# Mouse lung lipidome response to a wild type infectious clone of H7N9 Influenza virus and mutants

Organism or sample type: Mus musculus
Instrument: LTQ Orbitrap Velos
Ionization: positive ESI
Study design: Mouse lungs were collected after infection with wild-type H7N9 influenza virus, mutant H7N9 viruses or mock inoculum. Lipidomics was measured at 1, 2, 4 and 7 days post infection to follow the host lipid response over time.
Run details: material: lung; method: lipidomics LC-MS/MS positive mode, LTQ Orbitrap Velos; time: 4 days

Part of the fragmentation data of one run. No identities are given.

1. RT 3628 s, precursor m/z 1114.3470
<mz>265.022 266.938 280.939 324.995 341.037 355.001 356.101 369.089 371.073 415.193 429.143 445.101 503.155 519.200 577.186 755.441 1021.247 1036.200 1037.348 1051.333 1068.846 1069.694</mz>
<intensity>3 14 41 4 17 100 4 4 11 4 70 15 71 7 10 3 3 7 33 31 18 6</intensity>

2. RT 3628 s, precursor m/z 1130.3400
<mz>295.153 355.096 384.326 404.255 466.564 478.214 484.490 520.374 628.536 645.035 675.892 710.890 743.737 823.691 873.174 899.537 901.715 924.745 951.181 1071.436 1073.645 1099.200 1101.297 1111.978 1112.969 1113.965 1115.419 1120.248</mz>
<intensity>48 26 43 20 26 65 35 23 32 34 34 49 22 24 50 29 65 30 39 60 36 89 50 59 100 44 46 62</intensity>

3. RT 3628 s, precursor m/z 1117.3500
<mz>266.909 267.967 281.087 282.067 283.173 296.234 340.995 342.106 355.066 356.076 357.138 358.101 371.103 429.126 430.086 431.132 432.207 446.150 503.295 504.181 505.209 630.723 631.748 727.558 801.222 1040.339 1054.422 1098.781</mz>
<intensity>25 19 34 17 20 18 41 26 100 47 58 23 19 46 24 48 21 28 21 97 49 21 35 15 16 78 88 21</intensity>

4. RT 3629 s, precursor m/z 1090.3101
<mz>281.065 282.015 283.083 325.092 342.112 342.987 355.028 356.101 357.003 358.088 359.083 371.084 372.099 429.024 430.125 431.129 432.047 433.136 447.213 503.260 504.183 505.214 506.090 507.138 1039.237 1040.318 1041.280 1055.424</mz>
<intensity>10 13 5 4 5 7 18 21 26 6 8 4 6 14 14 10 4 5 4 6 8 13 4 7 7 25 100 37</intensity>

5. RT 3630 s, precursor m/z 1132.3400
<mz>252.304 279.151 281.151 430.232 593.630 598.603 616.629 628.803 666.837 705.341 719.760 726.529 761.536 774.028 784.728 803.630 846.698 875.865 876.903 944.882 970.799 975.002 985.299 1036.065 1058.800 1061.234 1072.305 1115.187</mz>
<intensity>21 32 23 32 18 33 24 23 45 18 32 49 22 18 35 77 22 35 45 42 67 80 24 16 35 15 39 100</intensity>

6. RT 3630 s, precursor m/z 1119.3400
<mz>265.203 267.120 269.047 281.083 282.061 283.179 342.083 343.023 355.117 356.176 357.097 429.188 431.155 432.179 502.998 504.231 505.103 506.122 507.222 614.743 615.580 616.478 632.736 794.004 956.894 958.033 1042.388 1056.398</mz>
<intensity>20 20 21 21 18 34 15 19 29 39 96 30 36 46 26 17 44 51 23 82 14 17 91 13 51 19 100 35</intensity>

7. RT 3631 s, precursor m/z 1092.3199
<mz>1043.452</mz>
<intensity>100</intensity>

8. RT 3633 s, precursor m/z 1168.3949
<mz>835.718 1013.853 1068.822 1069.779 1070.816 1096.076 1097.100 1151.092</mz>
<intensity>5 4 23 100 41 8 4 3</intensity>

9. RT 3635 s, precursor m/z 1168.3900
<mz>1012.680 1067.856 1068.757 1069.758</mz>
<intensity>4 11 100 30</intensity>

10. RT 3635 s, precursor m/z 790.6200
<mz>184.017 185.023 186.024 237.098 605.616 649.627 747.603 772.770</mz>
<intensity>100 27 14 5 89 11 6 7</intensity>

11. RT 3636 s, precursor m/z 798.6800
<mz>184.045 613.686 615.614 618.719 636.592 656.749 657.670 739.639 740.641 755.622 780.740</mz>
<intensity>42 5 7 14 5 6 100 41 4 12 88</intensity>

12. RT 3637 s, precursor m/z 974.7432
<mz>365.244 546.120 552.017 560.692 619.861 632.680 644.538 718.539 756.687 766.047 792.826 811.990 812.659 815.626 835.822 836.811 851.008 872.109 893.891 911.895 914.839 916.779 918.809 929.885 939.449 956.846 957.801 965.305</mz>
<intensity>4 4 6 5 4 22 4 5 7 4 4 10 4 4 10 7 4 4 7 20 5 5 6 8 7 100 7 5</intensity>

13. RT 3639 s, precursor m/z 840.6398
<mz>184.043 655.611 780.690 781.676</mz>
<intensity>56 100 12 4</intensity>

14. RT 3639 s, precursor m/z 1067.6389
<mz>787.327 843.391 899.453 955.515 1011.577</mz>
<intensity>18 91 100 94 15</intensity>

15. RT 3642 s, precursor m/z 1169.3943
<mz>477.156 504.479 632.807 776.871 808.839 810.695 835.949 836.939 862.216 914.698 1015.675 1053.221 1069.827 1070.787 1071.807 1072.819 1089.753 1090.511 1093.551 1096.992 1097.750 1098.907 1109.073 1115.162 1115.829 1152.953 1153.908 1156.392</mz>
<intensity>7 7 8 7 7 7 13 15 13 7 10 7 26 43 100 55 51 8 12 12 31 18 8 18 9 34 24 7</intensity>

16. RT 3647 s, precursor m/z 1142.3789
<mz>609.500 739.861 823.950 836.894 1017.286 1055.115 1069.776 1071.312 1080.008 1095.828 1097.833 1098.880 1102.150 1114.191 1125.247 1126.374</mz>
<intensity>3 3 4 6 3 4 19 4 4 4 100 30 3 4 10 13</intensity>

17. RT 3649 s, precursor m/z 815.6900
<mz>184.000 185.017 186.041 796.724 797.840</mz>
<intensity>100 19 5 15 18</intensity>

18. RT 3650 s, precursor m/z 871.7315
<mz>184.125 587.583 588.706 614.464 615.520 633.476 685.702 686.785 687.618 688.703 730.738 731.685 749.849 786.765 797.922 809.834 811.700 812.672 813.745 821.878 826.814 828.642 829.667 835.765 841.471 853.800 854.657</mz>
<intensity>8 3 4 3 3 6 5 50 6 29 12 32 6 4 3 5 32 100 13 5 5 8 41 5 3 67 8</intensity>

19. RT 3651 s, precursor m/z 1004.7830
<mz>402.276 437.322 577.692 599.534 623.521 624.582 625.594 639.644 695.755 720.645 723.473 748.677 753.763 795.948 835.917 860.058 878.057 886.635 888.379 892.769 923.941 929.956 941.943 944.793 946.867 961.076 986.824 987.732</mz>
<intensity>33 27 15 16 38 71 100 11 16 15 38 12 11 11 18 15 11 15 13 12 20 14 50 17 19 13 72 21</intensity>

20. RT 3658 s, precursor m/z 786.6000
<mz>184.043 185.016 601.669 602.579 603.609 645.718 725.560 726.588 727.590 731.380 767.778 768.815</mz>
<intensity>100 4 5 5 3 7 3 41 18 5 4 8</intensity>

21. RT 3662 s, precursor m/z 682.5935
<mz>297.233 311.340 341.319 381.345 382.345 383.392 384.299 385.404 409.395 410.412 411.376 426.350 436.382 549.570 558.523 577.610 601.568 605.561 619.517 622.462 624.615 626.450 637.558 646.588 647.433 663.738 664.609 665.586</mz>
<intensity>19 28 16 14 23 21 9 7 11 11 13 11 7 14 11 26 13 9 31 8 10 13 24 16 8 17 100 34</intensity>

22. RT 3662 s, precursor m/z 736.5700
<mz>184.072 185.076 186.077</mz>
<intensity>100 25 11</intensity>

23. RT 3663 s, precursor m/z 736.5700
<mz>184.000 184.976 185.991 612.701 691.619 718.667</mz>
<intensity>100 30 12 15 4 3</intensity>

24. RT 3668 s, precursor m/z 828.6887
<mz>184.030 605.630 629.643 643.580 645.691 648.749 685.723 686.746 687.730 688.668 705.745 741.662 768.658 769.599 770.674 785.633 786.582 798.336 809.844 810.801 811.784 819.863</mz>
<intensity>41 4 4 11 8 4 7 12 100 4 8 4 9 53 13 30 6 5 5 39 5 3</intensity>

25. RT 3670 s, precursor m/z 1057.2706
<mz>267.057 269.056 281.007 282.160 283.132 325.031 341.018 342.017 343.136 355.127 356.029 357.123 371.105 372.180 373.179 429.113 430.168 431.141 445.146 446.170 447.210 463.336 464.121 503.124 519.152 521.304 577.798 1040.222</mz>
<intensity>34 17 29 17 16 20 51 16 20 92 36 38 100 34 29 33 31 35 51 33 39 20 9 15 10 17 10 15</intensity>

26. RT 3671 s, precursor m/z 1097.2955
<mz>354.995 371.311 437.341 475.246 504.739 627.823 666.372 673.841 730.539 774.719 785.796 789.116 794.715 812.532 836.691 923.689 965.906 995.912 1004.360 1017.168 1022.881 1038.931 1041.737 1045.115 1050.777 1052.876 1080.021 1080.966</mz>
<intensity>16 14 18 21 13 18 40 15 22 23 18 57 13 17 14 19 16 21 16 18 14 13 22 21 23 18 100 71</intensity>

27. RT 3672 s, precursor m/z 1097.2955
<mz>474.241 486.372 532.274 663.552 715.796 756.881 776.685 788.731 800.876 809.583 835.657 836.863 879.725 909.712 914.733 921.395 923.953 927.519 953.110 968.740 1003.046 1037.030 1039.051 1040.102 1040.880 1078.553 1079.316 1080.132</mz>
<intensity>34 32 43 23 26 27 24 30 27 24 65 29 23 24 26 40 21 21 25 20 29 47 24 22 21 43 85 100</intensity>

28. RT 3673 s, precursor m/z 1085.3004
<mz>266.991 281.024 341.079 342.067 355.051 356.042 371.087 372.132 429.338 430.125 445.132 446.158 481.233 520.276 600.632 601.439 603.637 605.583 627.611 628.644 629.617 725.638 1024.610 1025.931 1026.920 1049.074 1067.019 1067.903</mz>
<intensity>25 23 36 17 86 46 94 57 23 50 100 32 32 31 40 40 46 15 18 22 26 19 21 21 17 16 84 42</intensity>

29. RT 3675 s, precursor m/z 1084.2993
<mz>267.079 281.014 324.948 326.870 341.038 355.121 356.122 371.176 429.214 445.107 503.593 519.218 600.593 627.619 628.660 778.546 835.716 842.749 845.508 894.695 953.974 1023.771 1024.900 1025.931 1028.789 1048.974 1066.066 1066.941</mz>
<intensity>74 27 12 13 36 100 12 87 75 82 17 13 26 25 30 17 11 11 12 12 10 10 15 14 13 13 77 12</intensity>

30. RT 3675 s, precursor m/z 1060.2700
<mz>267.019 281.009 283.175 341.250 342.070 343.108 355.108 356.086 357.062 358.096 371.109 372.084 373.093 374.123 430.227 431.155 432.149 433.316 445.024 446.138 447.142 448.159 461.360 521.141 577.619 578.602 1042.029 1042.946</mz>
<intensity>32 24 31 39 37 46 82 44 58 36 45 47 100 45 25 58 25 89 34 48 68 25 72 27 39 33 91 28</intensity>
